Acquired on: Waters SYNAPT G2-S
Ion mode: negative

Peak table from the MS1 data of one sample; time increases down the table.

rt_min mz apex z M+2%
17.79 351.175 2.8e2 - -
17.84 511.120 3.2e2 - -
17.84 295.152 3.2e2 - -
17.84 505.120 3.0e2 - -
17.84 224.133 2.7e2 - -
17.92 265.180 2.9e2 - -
17.92 171.073 2.8e2 - -
17.92 641.334 2.6e2 - -
17.92 239.167 2.6e2 - -
17.97 659.358 3.7e2 - -
17.97 382.165 3.6e2 - -
17.97 265.951 3.5e2 - -
17.97 473.292 3.4e2 - -
17.97 477.134 3.3e2 - -
17.97 383.304 3.0e2 - -
17.97 241.111 3.0e2 - -
17.97 723.525 2.8e2 - -
17.97 655.380 2.7e2 - -
17.97 585.329 2.6e2 - -
18.02 165.038 2.8e2 - -
18.02 281.138 2.7e2 - -
18.02 736.426 2.4e2 - -
18.02 545.283 2.0e2 - -
18.07 503.123 3.1e2 - -
18.07 341.933 3.1e2 - -
18.07 234.157 2.7e2 - -
18.07 251.017 2.6e2 - -
18.12 282.250 3.3e2 - -
18.12 468.876 3.1e2 - -
18.12 571.313 3.1e2 - -
18.12 1064.554 2.9e2 - -
18.12 299.198 2.7e2 - -
18.12 459.306 2.7e2 - -
18.12 209.159 2.5e2 - -
18.12 185.089 2.3e2 - -
18.12 765.525 2.3e2 - -
18.12 339.167 2.3e2 - -
18.12 255.197 2.1e2 - -
18.17 272.230 3.4e2 - -
18.17 497.305 3.0e2 - -
18.17 145.060 2.7e2 - -
18.17 267.233 2.5e2 - -
18.17 213.117 2.4e2 - -
18.17 313.196 2.3e2 - -
18.22 239.070 3.4e2 - -
18.22 293.138 3.3e2 - -
18.22 245.086 3.1e2 - -
18.22 117.930 2.8e2 - -
18.22 453.374 2.6e2 - -
18.22 817.446 2.5e2 - -
18.22 765.525 2.3e2 - -
18.22 214.056 2.3e2 - -
18.22 652.758 2.3e2 - -
18.27 285.131 3.4e2 - -
18.27 505.330 3.1e2 - -
18.27 636.785 2.6e2 - -
18.27 333.931 2.5e2 - -
18.27 320.999 2.1e2 - -
18.33 301.161 3.6e2 - -
18.33 379.165 3.0e2 - -
18.33 300.259 2.9e2 - -
18.33 241.049 2.6e2 - -
18.33 351.174 2.4e2 - -
18.33 398.217 2.4e2 - -
18.40 293.210 3.6e2 - -
18.40 265.108 3.3e2 - -
18.40 445.126 3.0e2 - -
18.40 469.263 2.6e2 - -
18.40 275.165 2.5e2 - -
18.40 251.166 2.4e2 - -
18.40 638.547 2.2e2 - -
18.45 278.141 2.8e2 - -
18.45 570.801 2.6e2 - -
18.50 315.191 3.4e2 - -
18.50 585.328 3.1e2 - -
18.50 387.275 2.7e2 - -
18.50 223.102 2.6e2 - -
18.56 764.523 3.3e2 - -
18.56 244.987 3.2e2 - -
18.56 477.303 2.9e2 - -
18.56 378.147 2.6e2 - -
18.56 94.936 2.5e2 - -
18.56 138.037 2.4e2 - -
18.56 439.360 2.3e2 - -
18.61 732.475 3.4e2 - -
18.61 298.128 3.1e2 - -
18.61 276.960 2.9e2 - -
18.61 223.137 2.9e2 - -
18.61 166.041 2.5e2 - -
18.61 354.193 2.5e2 - -
18.61 231.102 2.2e2 - -
18.61 169.094 2.1e2 - -
18.66 291.077 3.7e2 - -
18.66 381.361 3.4e2 - -
18.66 299.146 3.3e2 - -
18.66 641.584 2.6e2 - -
18.71 286.859 3.4e2 - -
18.71 640.408 3.1e2 - -
18.71 441.234 3.0e2 - -
18.71 477.132 2.9e2 - -
18.71 253.110 2.9e2 - -
18.71 653.455 2.8e2 - -
18.71 168.038 2.8e2 - -
18.71 278.145 2.6e2 - -
18.71 195.034 2.1e2 - -
18.76 610.521 3.6e2 - -
18.76 92.939 3.5e2 - -
18.76 506.122 3.5e2 - -
18.76 319.223 3.3e2 - -
18.76 696.500 3.1e2 - -
18.76 299.197 2.8e2 - -
18.76 224.134 2.7e2 - -
18.76 737.539 2.4e2 - -
18.76 557.300 2.3e2 - -
18.81 195.031 3.4e2 - -
18.81 215.042 3.3e2 - -
18.81 366.864 3.3e2 - -
18.81 228.164 3.1e2 - -
18.81 331.184 3.0e2 - -
18.81 463.288 2.8e2 - -
18.81 669.411 2.7e2 - -
18.89 135.904 3.2e2 - -
18.89 211.138 3.1e2 - -
18.89 471.311 3.1e2 - -
18.89 568.806 3.0e2 - -
18.89 434.843 2.6e2 - -
18.89 145.059 2.2e2 - -
18.94 293.208 3.1e2 - -
18.94 288.856 2.5e2 - -
18.94 738.610 2.4e2 - -
18.94 756.613 2.3e2 - -
18.94 299.219 1.9e2 - -
19.04 519.343 3.4e2 - -
19.04 1101.779 3.2e2 - -
19.04 502.822 2.8e2 - -
19.09 509.121 3.5e2 - -
19.09 239.066 3.3e2 - -
19.09 327.210 3.0e2 - -
19.09 365.224 2.9e2 - -
19.09 469.261 2.9e2 - -
19.09 723.525 2.8e2 - -
19.09 397.318 2.6e2 - -
19.09 288.856 2.5e2 - -
19.14 363.210 3.5e2 - -
19.14 511.120 3.1e2 - -
19.14 167.114 3.1e2 - -
19.14 227.169 2.9e2 - -
19.14 516.306 2.8e2 - -
19.14 234.153 2.8e2 - -
19.14 429.269 2.8e2 - -
19.14 181.058 2.7e2 - -
19.14 215.133 2.3e2 - -
19.19 459.305 2.8e2 - -
19.19 224.133 2.4e2 - -
19.24 377.147 3.6e2 - -
19.24 512.851 2.9e2 - -
19.24 282.955 2.8e2 - -
19.24 662.783 2.5e2 - -
19.24 210.082 2.3e2 - -
19.29 432.847 3.5e2 - -
19.29 292.943 3.5e2 - -
19.29 714.791 3.3e2 - -
19.29 367.896 2.9e2 - -
19.29 782.770 2.5e2 - -
19.29 704.762 2.2e2 - -
19.37 426.906 3.5e2 - -
19.37 428.943 3.2e2 - -
19.42 299.915 3.1e2 - -
19.42 582.844 2.9e2 - -
19.47 254.917 3.7e2 - -
19.47 352.910 2.7e2 - -
19.47 231.103 2.4e2 - -
19.52 174.039 1.6e2 - -
19.62 1017.566 3.3e2 - -
19.62 1032.493 1.7e2 - -
19.67 348.945 1.8e2 - -
